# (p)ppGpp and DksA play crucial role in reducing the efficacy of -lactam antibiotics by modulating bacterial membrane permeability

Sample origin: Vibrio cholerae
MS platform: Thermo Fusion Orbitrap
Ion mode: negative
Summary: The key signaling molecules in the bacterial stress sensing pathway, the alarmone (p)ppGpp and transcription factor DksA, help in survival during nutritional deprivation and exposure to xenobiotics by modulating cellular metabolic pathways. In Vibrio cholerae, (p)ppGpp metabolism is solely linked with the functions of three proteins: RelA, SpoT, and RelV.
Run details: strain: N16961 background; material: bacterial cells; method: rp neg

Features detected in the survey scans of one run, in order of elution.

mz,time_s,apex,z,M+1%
207.0050,496,1.4e4,-,-
302.9912,496,1.0e4,-,-
159.0073,496,9.0e3,-,-
576.8640,496,7.7e3,-,-
213.0156,496,7.7e3,-,-
346.9974,496,7.2e3,-,-
508.8766,496,7.1e3,-,-
640.8398,496,7.1e3,-,-
598.8541,496,6.7e3,-,-
315.8777,496,6.1e3,-,-
146.9614,497,2.1e4,-,-
230.9890,497,1.1e4,-,-
248.9993,497,9.8e3,-,-
412.8990,497,8.1e3,-,-
305.0071,497,6.8e3,-,-
229.0101,497,6.8e3,-,-
142.9924,497,6.6e3,-,-
349.0132,499,1.3e4,-,-
196.9843,499,1.1e4,-,-
168.0301,499,1.1e4,-,-
304.9142,499,1.1e4,-,-
299.0162,499,7.8e3,-,-
321.9969,499,7.1e3,-,-
456.8615,501,7.3e3,-,-
372.9942,501,6.9e3,-,-
408.8872,501,6.7e3,-,-
329.0069,501,6.6e3,-,-
401.0254,501,5.0e3,-,-
90.0276,501,4.6e3,-,-
293.0068,503,3.3e4,-,-
309.9969,503,2.7e4,-,-
204.9894,503,2.1e4,-,-
255.0263,503,1.8e4,-,-
261.0167,503,1.3e4,-,-
282.9779,503,9.7e3,-,-
419.0162,503,8.4e3,-,-
233.8612,503,5.8e3,-,-
206.9886,504,3.1e4,-,-
208.9843,504,2.4e4,-,-
205.0094,504,1.3e4,-,-
316.8747,504,9.7e3,-,-
317.8926,504,7.2e3,-,-
187.9344,504,7.1e3,-,-
123.0086,504,5.6e3,-,-
164.9272,506,2.9e4,-,-
159.9792,506,1.4e4,-,-
413.0256,506,1.1e4,-,-
277.0088,506,9.1e3,-,-
422.9910,506,9.0e3,-,-
159.1025,506,8.7e3,-,-
599.8713,506,8.4e3,-,-
178.9489,506,8.4e3,-,-
317.9515,506,6.8e3,-,-
329.0232,506,5.4e3,-,-
333.0182,508,2.0e4,-,-
272.9806,508,1.2e4,-,-
354.0030,508,1.0e4,-,-
152.0352,508,9.8e3,-,-
154.9924,508,9.5e3,-,-
237.0356,508,8.5e3,-,-
235.0200,508,6.9e3,-,-
267.0263,508,5.6e3,-,-
323.9094,510,2.7e4,-,-
190.9937,510,2.2e4,-,-
368.8898,510,1.9e4,-,-
186.9988,510,1.6e4,-,-
243.9563,510,1.6e4,-,-
376.9038,510,1.2e4,-,-
200.9981,510,1.2e4,-,-
385.8801,510,9.8e3,-,-
325.9882,510,8.8e3,-,-
303.0276,510,8.1e3,-,-
451.0225,510,6.9e3,-,-
268.9852,511,2.9e4,-,-
319.0025,511,2.5e4,-,-
90.9927,511,2.2e4,-,-
321.0183,511,1.7e4,-,-
91.0144,511,1.4e4,-,-
301.0120,511,1.4e4,-,-
175.9594,511,1.3e4,-,-
91.0120,511,1.1e4,-,-
400.9096,511,6.5e3,-,-
283.0213,511,6.1e3,-,-
274.9962,513,2.6e4,-,-
307.0026,513,2.3e4,-,-
236.9957,513,2.3e4,-,-
527.8718,513,1.2e4,-,-
239.0114,513,8.6e3,-,-
288.9918,515,3.3e4,-,-
300.9915,515,3.1e4,-,-
304.9868,515,3.0e4,-,-
537.9006,515,1.8e4,-,-
582.8810,515,1.8e4,-,-
130.9835,515,1.8e4,-,-
170.8708,515,1.4e4,-,-
384.8623,515,1.3e4,-,-
531.8837,515,1.3e4,-,-
469.0129,515,1.0e4,-,-
327.9921,515,1.0e4,-,-
284.9806,515,8.7e3,-,-
260.9165,515,8.1e3,-,-
393.9757,515,8.0e3,-,-
364.9881,515,6.4e3,-,-
432.8655,515,5.7e3,-,-
394.8910,517,3.0e4,-,-
326.9035,517,2.6e4,-,-
469.9131,517,2.4e4,-,-
174.9987,517,2.2e4,-,-
175.9687,517,1.8e4,-,-
365.0246,517,1.8e4,-,-
243.0062,517,1.5e4,-,-
285.0169,517,1.4e4,-,-
233.0044,517,1.2e4,-,-
504.8647,517,1.2e4,-,-
352.9123,517,1.2e4,-,-
371.9935,517,1.1e4,-,-
298.8875,517,1.1e4,-,-
520.9104,519,2.8e4,-,-
152.0352,519,1.9e4,-,-
227.0112,519,1.6e4,-,-
170.9874,519,1.5e4,-,-
170.9442,519,1.4e4,-,-
195.0050,519,1.3e4,-,-
166.9243,519,1.0e4,-,-
605.8882,519,9.8e3,-,-
386.0091,519,9.0e3,-,-
447.9188,519,7.1e3,-,-
121.9439,520,3.3e4,-,-
271.0012,520,2.6e4,-,-
278.9912,520,2.4e4,-,-
215.9218,520,2.0e4,-,-
159.1026,520,1.9e4,-,-
263.0122,520,1.8e4,-,-
312.9914,520,1.4e4,-,-
265.0108,520,1.4e4,-,-
343.9789,520,1.2e4,-,-
396.9941,520,9.5e3,-,-
315.0275,520,9.0e3,-,-
281.0058,520,8.6e3,-,-
440.8892,520,8.3e3,-,-
486.9034,520,8.3e3,-,-
407.0150,520,6.2e3,-,-
327.0049,522,2.0e4,-,-
313.0119,522,1.3e4,-,-
284.9248,522,9.0e3,-,-
379.0401,522,8.2e3,-,-
383.0151,524,3.3e4,-,-
401.9257,524,3.3e4,-,-
369.0356,524,3.1e4,-,-
260.9967,524,2.9e4,-,-
294.9987,524,2.6e4,-,-
286.9762,524,2.4e4,-,-
91.0139,524,1.9e4,-,-
232.9148,524,1.5e4,-,-
436.8773,524,1.3e4,-,-
90.9946,524,1.3e4,-,-
418.9160,524,1.3e4,-,-
313.8807,524,9.0e3,-,-
372.9017,524,7.5e3,-,-
393.0192,524,6.7e3,-,-
252.9907,526,2.8e4,-,-
146.9614,526,2.1e4,-,-
327.9213,526,2.1e4,-,-
202.9937,526,1.9e4,-,-
319.0387,526,1.8e4,-,-
255.9220,526,1.8e4,-,-
459.8844,526,1.6e4,-,-
342.0025,526,1.4e4,-,-
271.0176,526,1.3e4,-,-
403.9994,526,9.6e3,-,-
509.0079,526,7.9e3,-,-
424.9117,526,6.4e3,-,-
292.9870,527,3.1e4,-,-
311.0133,527,2.9e4,-,-
269.0020,527,2.4e4,-,-
218.9887,527,2.2e4,-,-
463.0214,527,1.8e4,-,-
300.9686,527,1.4e4,-,-
309.0144,527,1.3e4,-,-
269.0220,527,1.2e4,-,-
396.8912,527,9.2e3,-,-
347.0338,527,8.9e3,-,-
234.9836,527,8.3e3,-,-
146.9874,527,8.0e3,-,-
212.9982,527,7.9e3,-,-
257.0019,529,1.9e4,-,-
331.0027,529,1.7e4,-,-
253.0106,529,1.4e4,-,-
335.0339,529,1.1e4,-,-
650.8686,529,8.9e3,-,-
463.8962,531,1.7e4,-,-
91.0142,531,1.6e4,-,-
392.0050,531,1.6e4,-,-
224.9793,531,1.3e4,-,-
297.0170,531,1.3e4,-,-
311.9438,531,1.2e4,-,-
430.9285,531,1.1e4,-,-
369.0192,531,1.0e4,-,-
94.9249,531,1.0e4,-,-
214.9941,531,9.8e3,-,-
